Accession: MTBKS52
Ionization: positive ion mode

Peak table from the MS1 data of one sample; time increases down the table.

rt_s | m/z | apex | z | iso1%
576 | 194.120 | 8.1e0 | - | -
577 | 110.021 | 6.7e1 | - | -
577 | 159.971 | 2.9e1 | - | -
577 | 102.034 | 8.5e0 | - | -
577 | 256.931 | 7.1e0 | - | -
578 | 111.523 | 3.8e1 | - | -
578 | 102.011 | 1.3e1 | - | -
579 | 156.968 | 2.2e1 | - | -
580 | 139.991 | 2.6e1 | - | -
580 | 165.980 | 1.6e1 | - | -
580 | 112.958 | 1.4e1 | - | -
580 | 313.067 | 5.1e0 | - | -
582 | 184.988 | 7.5e1 | - | -
582 | 172.978 | 2.7e1 | - | -
582 | 199.984 | 2.1e1 | - | -
583 | 101.077 | 1.4e1 | - | -
583 | 112.516 | 2.0e1 | - | -
583 | 204.958 | 6.1e0 | - | -
583 | 253.910 | 5.1e0 | - | -
584 | 109.014 | 7.1e0 | - | -
584 | 258.889 | 2.3e1 | - | -
584 | 139.017 | 1.5e1 | - | -
584 | 101.502 | 5.1e0 | - | -
585 | 128.956 | 4.9e1 | - | -
585 | 115.973 | 1.5e1 | - | -
587 | 143.967 | 3.8e1 | - | -
587 | 241.877 | 3.2e1 | - | -
587 | 156.974 | 2.9e1 | - | -
587 | 114.966 | 8.1e0 | - | -
587 | 449.785 | 5.1e0 | - | -
588 | 151.961 | 6.3e0 | - | -
588 | 147.970 | 2.7e1 | - | -
588 | 100.011 | 9.1e0 | - | -
589 | 125.970 | 1.0e1 | - | -
589 | 130.022 | 9.1e0 | - | -
589 | 113.018 | 2.3e1 | - | -
590 | 171.999 | 2.6e1 | - | -
590 | 145.951 | 2.2e1 | - | -
591 | 113.967 | 4.8e1 | - | -
591 | 125.966 | 7.1e0 | - | -
591 | 110.020 | 6.4e1 | - | -
591 | 101.504 | 5.1e0 | - | -
592 | 124.952 | 8.1e0 | - | -
592 | 140.998 | 2.0e1 | - | -
592 | 174.986 | 5.1e0 | - | -
593 | 119.060 | 6.1e0 | - | -
594 | 128.948 | 2.8e1 | - | -
595 | 146.970 | 7.7e0 | - | -
595 | 117.962 | 7.1e0 | - | -
595 | 165.985 | 2.0e1 | - | -
595 | 114.995 | 5.5e0 | - | -
596 | 100.509 | 3.5e1 | - | -
596 | 101.068 | 2.0e1 | - | -
596 | 241.888 | 4.1e1 | - | -
596 | 102.087 | 6.1e0 | - | -
597 | 141.965 | 8.6e1 | - | -
597 | 182.981 | 4.4e1 | - | -
597 | 415.251 | 1.1e1 | - | -
598 | 184.990 | 7.2e1 | - | -
598 | 101.046 | 9.3e0 | - | -
599 | 171.988 | 1.8e1 | - | -
599 | 110.017 | 6.2e1 | - | -
599 | 183.080 | 1.6e1 | - | -
599 | 147.971 | 1.2e1 | - | -
600 | 172.986 | 3.2e1 | - | -
600 | 143.958 | 3.2e1 | - | -
600 | 119.077 | 4.6e0 | - | -
601 | 113.967 | 4.5e1 | - | -
603 | 100.511 | 3.6e1 | - | -
604 | 112.962 | 1.4e1 | - | -
604 | 170.010 | 7.1e0 | - | -
604 | 137.965 | 5.1e0 | - | -
604 | 138.980 | 3.0e0 | - | -
605 | 110.021 | 6.3e1 | - | -
605 | 111.524 | 3.7e1 | - | -
605 | 115.964 | 1.2e1 | - | -
605 | 437.194 | 1.8e1 | - | -
605 | 110.518 | 1.1e1 | - | -
605 | 147.048 | 4.1e0 | - | -
606 | 446.260 | 2.4e1 | - | -
606 | 447.225 | 5.1e0 | - | -
606 | 241.888 | 5.3e1 | - | -
607 | 156.972 | 2.7e1 | - | -
607 | 145.942 | 1.2e1 | - | -
608 | 182.982 | 4.3e1 | - | -
608 | 101.072 | 1.4e1 | - | -
608 | 274.873 | 1.1e1 | - | -
609 | 113.968 | 4.9e1 | - | -
609 | 415.192 | 1.5e1 | - | -
610 | 102.016 | 1.6e1 | - | -
610 | 699.298 | 1.2e1 | - | -
611 | 166.969 | 5.1e0 | - | -
612 | 144.988 | 9.8e0 | - | -
613 | 167.976 | 8.1e0 | - | -
613 | 151.994 | 5.1e0 | - | -
613 | 111.518 | 4.0e1 | - | -
613 | 381.268 | 3.3e1 | - | -
613 | 129.040 | 6.4e0 | - | -
614 | 111.977 | 9.5e0 | - | -
614 | 101.518 | 6.1e0 | - | -
614 | 110.509 | 1.0e1 | - | -
615 | 110.525 | 1.2e1 | - | -
615 | 141.963 | 7.8e1 | - | -
615 | 112.521 | 2.1e1 | - | -
615 | 112.961 | 1.4e1 | - | -
616 | 157.999 | 2.1e1 | - | -
616 | 184.984 | 5.8e1 | - | -
617 | 117.962 | 6.1e0 | - | -
617 | 111.522 | 4.3e1 | - | -
618 | 156.988 | 2.1e1 | - | -
618 | 102.029 | 1.1e1 | - | -
618 | 358.813 | 5.2e0 | - | -
618 | 114.014 | 6.8e0 | - | -
619 | 115.976 | 1.0e1 | - | -
620 | 145.943 | 1.7e1 | - | -
620 | 141.963 | 8.5e1 | - | -
620 | 381.259 | 4.8e1 | - | -
620 | 111.530 | 2.4e1 | - | -
620 | 100.005 | 8.1e0 | - | -
622 | 699.321 | 1.3e1 | - | -
622 | 142.964 | 1.6e1 | - | -
622 | 101.078 | 1.2e1 | - | -
624 | 114.981 | 5.1e0 | - | -
625 | 184.987 | 7.4e1 | - | -
625 | 101.015 | 8.1e0 | - | -
625 | 166.977 | 4.9e0 | - | -
625 | 143.962 | 3.7e1 | - | -
626 | 101.043 | 9.4e0 | - | -
626 | 149.947 | 7.5e0 | - | -
626 | 114.996 | 4.1e0 | - | -
626 | 110.020 | 7.5e1 | - | -
627 | 382.268 | 8.1e0 | - | -
627 | 158.025 | 1.3e1 | - | -
628 | 100.019 | 5.6e0 | - | -
628 | 101.066 | 1.5e1 | - | -
629 | 141.967 | 7.6e1 | - | -
629 | 128.957 | 4.0e1 | - | -
629 | 156.968 | 2.1e1 | - | -
629 | 241.890 | 4.6e1 | - | -
630 | 111.519 | 4.8e1 | - | -
630 | 256.919 | 1.3e1 | - | -
630 | 112.945 | 1.3e1 | - | -
630 | 113.015 | 2.9e1 | - | -
630 | 176.986 | 1.1e1 | - | -
631 | 141.962 | 6.7e1 | - | -
631 | 174.955 | 7.1e0 | - | -
631 | 142.960 | 1.1e1 | - | -
631 | 124.968 | 6.1e0 | - | -
632 | 100.512 | 5.1e1 | - | -
632 | 130.007 | 9.2e0 | - | -
632 | 112.968 | 1.4e1 | - | -
632 | 270.898 | 5.0e0 | - | -
633 | 518.319 | 1.6e1 | - | -
634 | 141.956 | 6.7e1 | - | -
634 | 184.986 | 8.0e1 | - | -
634 | 143.958 | 2.4e1 | - | -
635 | 221.046 | 5.1e0 | - | -
635 | 125.971 | 9.9e0 | - | -
635 | 146.984 | 5.1e0 | - | -
635 | 114.998 | 3.0e0 | - | -
636 | 110.521 | 1.4e1 | - | -
636 | 199.998 | 9.0e0 | - | -
638 | 182.983 | 3.7e1 | - | -
638 | 102.026 | 1.0e1 | - | -
639 | 111.088 | 3.0e0 | - | -
640 | 137.999 | 6.1e0 | - | -
640 | 131.970 | 5.1e0 | - | -
640 | 144.981 | 1.4e1 | - | -
640 | 113.516 | 6.1e0 | - | -
640 | 126.981 | 4.1e0 | - | -
641 | 101.068 | 1.7e1 | - | -
641 | 408.817 | 7.1e0 | - | -
642 | 128.952 | 2.9e1 | - | -
642 | 100.012 | 1.3e1 | - | -
642 | 124.967 | 6.1e0 | - | -
643 | 148.964 | 7.6e0 | - | -
643 | 124.954 | 4.1e0 | - | -
643 | 107.073 | 4.1e0 | - | -
643 | 203.042 | 7.4e0 | - | -
644 | 157.032 | 7.1e0 | - | -
644 | 147.962 | 9.9e0 | - | -
645 | 141.960 | 7.8e1 | - | -
645 | 100.509 | 4.3e1 | - | -
645 | 147.970 | 1.3e1 | - | -
646 | 408.797 | 8.1e0 | - | -
646 | 188.968 | 6.1e0 | - | -
646 | 140.998 | 2.3e1 | - | -
646 | 301.904 | 4.1e0 | - | -
647 | 254.948 | 5.4e0 | - | -
647 | 111.518 | 4.9e1 | - | -
647 | 101.076 | 1.6e1 | - | -
648 | 128.957 | 3.7e1 | - | -
648 | 161.004 | 6.1e0 | - | -
648 | 110.517 | 1.4e1 | - | -
648 | 259.864 | 4.1e0 | - | -
649 | 176.975 | 5.1e0 | - | -
650 | 101.506 | 4.9e0 | - | -
651 | 112.519 | 3.3e1 | - | -
651 | 154.994 | 2.7e1 | - | -
651 | 114.975 | 7.6e0 | - | -
651 | 100.017 | 1.4e1 | - | -
651 | 111.981 | 8.5e0 | - | -
651 | 165.063 | 5.1e0 | - | -
652 | 113.019 | 2.6e1 | - | -
652 | 158.002 | 2.3e1 | - | -
653 | 274.862 | 1.3e1 | - | -
653 | 131.964 | 4.1e0 | - | -
655 | 109.015 | 6.1e0 | - | -
656 | 102.011 | 5.1e0 | - | -
657 | 241.888 | 4.2e1 | - | -
657 | 143.954 | 3.0e1 | - | -
658 | 158.015 | 2.7e1 | - | -
658 | 119.059 | 5.1e0 | - | -
658 | 124.961 | 4.1e0 | - | -
659 | 113.523 | 5.4e0 | - | -
659 | 139.465 | 4.3e0 | - | -
659 | 126.980 | 7.1e0 | - | -
660 | 111.525 | 5.2e1 | - | -
660 | 200.993 | 1.2e1 | - | -
661 | 100.510 | 4.0e1 | - | -
661 | 143.958 | 3.4e1 | - | -
662 | 140.999 | 2.5e1 | - | -
663 | 128.955 | 3.0e1 | - | -
663 | 101.504 | 1.3e1 | - | -
663 | 184.984 | 8.2e1 | - | -
663 | 172.981 | 2.1e1 | - | -
663 | 213.874 | 6.1e0 | - | -
663 | 101.004 | 5.1e0 | - | -
664 | 114.019 | 9.1e0 | - | -
664 | 158.008 | 2.9e1 | - | -
664 | 110.514 | 1.2e1 | - | -
664 | 112.663 | 4.1e0 | - | -
665 | 113.018 | 3.4e1 | - | -
665 | 130.002 | 1.3e1 | - | -
666 | 100.011 | 1.3e1 | - | -
666 | 147.045 | 9.1e0 | - | -
666 | 101.040 | 7.1e0 | - | -
666 | 165.066 | 4.1e0 | - | -
668 | 113.968 | 4.5e1 | - | -
668 | 142.979 | 1.5e1 | - | -
668 | 112.960 | 1.2e1 | - | -
669 | 100.510 | 4.3e1 | - | -
669 | 156.967 | 2.0e1 | - | -
669 | 169.983 | 1.6e1 | - | -
669 | 200.991 | 9.9e0 | - | -
669 | 109.521 | 7.0e0 | - | -
669 | 112.519 | 3.3e1 | - | -
672 | 172.976 | 2.2e1 | - | -
672 | 114.970 | 7.1e0 | - | -
672 | 101.507 | 7.8e0 | - | -
673 | 101.071 | 2.5e1 | - | -
673 | 117.961 | 6.2e0 | - | -
673 | 113.506 | 4.1e0 | - | -
673 | 115.968 | 1.3e1 | - | -
674 | 353.259 | 9.2e0 | - | -
674 | 113.968 | 4.8e1 | - | -
676 | 243.879 | 1.9e1 | - | -
677 | 109.022 | 9.1e0 | - | -
678 | 107.081 | 4.1e0 | - | -
678 | 143.958 | 3.6e1 | - | -
678 | 130.009 | 1.2e1 | - | -
679 | 241.888 | 4.4e1 | - | -
679 | 100.504 | 2.5e1 | - | -
679 | 652.652 | 4.1e0 | - | -
679 | 111.454 | 3.0e0 | - | -
679 | 258.887 | 1.8e1 | - | -
679 | 185.980 | 8.1e0 | - | -
679 | 101.009 | 4.1e0 | - | -
680 | 130.968 | 5.0e1 | - | -
680 | 157.999 | 1.8e1 | - | -
680 | 187.958 | 1.0e1 | - | -
680 | 143.962 | 3.6e1 | - | -
680 | 119.051 | 6.1e0 | - | -
681 | 137.977 | 5.9e0 | - | -
681 | 115.958 | 1.1e1 | - | -
683 | 241.893 | 5.4e1 | - | -
683 | 140.969 | 2.1e1 | - | -
683 | 183.995 | 1.1e1 | - | -
684 | 130.971 | 5.3e1 | - | -
684 | 154.986 | 3.5e1 | - | -
684 | 125.979 | 1.2e1 | - | -
685 | 142.990 | 1.8e1 | - | -
685 | 101.038 | 6.1e0 | - | -
685 | 285.889 | 5.1e0 | - | -
686 | 259.897 | 8.1e0 | - | -
686 | 109.519 | 7.1e0 | - | -
686 | 111.523 | 4.8e1 | - | -
686 | 538.270 | 6.1e0 | - | -
687 | 139.988 | 5.1e1 | - | -
687 | 112.520 | 3.1e1 | - | -
687 | 172.975 | 2.3e1 | - | -
688 | 139.991 | 3.9e1 | - | -
688 | 110.517 | 1.0e1 | - | -
689 | 223.983 | 2.7e1 | - | -
690 | 113.015 | 3.0e1 | - | -
690 | 158.000 | 2.6e1 | - | -
691 | 176.958 | 5.1e0 | - | -
691 | 112.516 | 3.2e1 | - | -
692 | 102.032 | 1.4e1 | - | -
692 | 102.501 | 4.1e0 | - | -
693 | 234.956 | 6.1e0 | - | -
693 | 304.869 | 5.1e0 | - | -
693 | 100.509 | 4.1e1 | - | -
693 | 100.012 | 1.6e1 | - | -
694 | 117.960 | 8.1e0 | - | -
695 | 159.972 | 1.7e1 | - | -
695 | 102.026 | 1.0e1 | - | -
695 | 166.968 | 5.1e0 | - | -
695 | 249.965 | 4.8e0 | - | -
696 | 115.967 | 1.6e1 | - | -
696 | 130.968 | 4.7e1 | - | -
696 | 145.950 | 2.0e1 | - | -
697 | 147.977 | 8.1e0 | - | -
698 | 172.998 | 1.4e1 | - | -
699 | 100.511 | 4.9e1 | - | -
699 | 275.922 | 6.1e0 | - | -
700 | 126.975 | 1.2e1 | - | -
700 | 259.890 | 8.7e0 | - | -
700 | 109.016 | 7.1e0 | - | -
701 | 241.887 | 5.6e1 | - | -
701 | 110.518 | 1.2e1 | - | -
701 | 147.945 | 8.1e0 | - | -
701 | 110.020 | 8.3e1 | - | -
701 | 112.521 | 3.5e1 | - | -
702 | 144.981 | 1.9e1 | - | -
702 | 165.987 | 2.4e1 | - | -
702 | 101.072 | 2.1e1 | - | -
702 | 145.008 | 7.1e0 | - | -
702 | 131.530 | 4.1e0 | - | -
703 | 114.024 | 8.1e0 | - | -
703 | 128.952 | 2.5e1 | - | -
703 | 181.982 | 7.1e0 | - | -
704 | 139.990 | 3.9e1 | - | -
704 | 113.018 | 3.7e1 | - | -
704 | 125.982 | 9.3e0 | - | -
704 | 102.511 | 9.1e0 | - | -
705 | 293.860 | 4.1e0 | - | -
705 | 101.016 | 4.1e0 | - | -
705 | 130.003 | 1.2e1 | - | -
705 | 110.518 | 9.1e0 | - | -
706 | 282.911 | 2.0e1 | - | -
706 | 221.065 | 6.1e0 | - | -
707 | 126.968 | 1.6e1 | - | -
707 | 152.980 | 9.5e0 | - | -
708 | 111.522 | 5.7e1 | - | -
708 | 124.953 | 6.4e0 | - | -
708 | 109.527 | 5.1e0 | - | -
708 | 146.998 | 7.1e0 | - | -
709 | 153.979 | 2.4e1 | - | -
709 | 145.948 | 1.8e1 | - | -
709 | 147.963 | 1.3e1 | - | -
709 | 176.989 | 6.1e0 | - | -
709 | 236.924 | 6.0e0 | - | -
709 | 171.984 | 1.3e1 | - | -
710 | 113.965 | 5.0e1 | - | -
710 | 115.960 | 1.3e1 | - | -
710 | 186.007 | 8.5e0 | - | -
710 | 243.887 | 2.1e1 | - | -
710 | 166.984 | 1.2e1 | - | -
710 | 231.949 | 5.1e0 | - | -
711 | 128.947 | 2.0e1 | - | -
712 | 143.964 | 4.2e1 | - | -
712 | 188.976 | 8.1e0 | - | -
712 | 102.507 | 6.4e0 | - | -
713 | 115.975 | 1.1e1 | - | -
713 | 112.525 | 2.6e1 | - | -
714 | 101.068 | 1.9e1 | - | -
715 | 114.015 | 1.2e1 | - | -
715 | 115.963 | 1.4e1 | - | -
715 | 109.024 | 8.1e0 | - | -
716 | 445.315 | 5.3e1 | - | -
716 | 153.961 | 1.8e1 | - | -
717 | 110.521 | 1.3e1 | - | -
717 | 101.502 | 8.1e0 | - | -
718 | 182.978 | 8.7e1 | - | -
718 | 402.296 | 2.2e1 | - | -
719 | 128.948 | 2.2e1 | - | -
720 | 113.014 | 3.5e1 | - | -
721 | 111.523 | 6.5e1 | - | -
721 | 223.991 | 5.7e1 | - | -
721 | 147.960 | 1.1e1 | - | -
721 | 113.965 | 3.5e1 | - | -
721 | 165.984 | 3.1e1 | - | -
722 | 130.970 | 4.1e1 | - | -
722 | 102.024 | 8.1e0 | - | -
723 | 140.995 | 4.2e1 | - | -
723 | 459.344 | 1.6e1 | - | -
723 | 101.505 | 1.1e1 | - | -
724 | 109.027 | 9.5e0 | - | -
725 | 100.014 | 1.5e1 | - | -
726 | 158.007 | 2.0e1 | - | -
726 | 110.521 | 1.2e1 | - | -
727 | 183.970 | 2.0e1 | - | -
727 | 156.966 | 1.8e1 | - | -
727 | 169.971 | 1.0e1 | - | -
727 | 100.510 | 6.8e1 | - | -
727 | 142.984 | 1.7e1 | - | -
728 | 126.966 | 1.6e1 | - | -
728 | 102.035 | 1.1e1 | - | -
729 | 111.518 | 5.9e1 | - | -
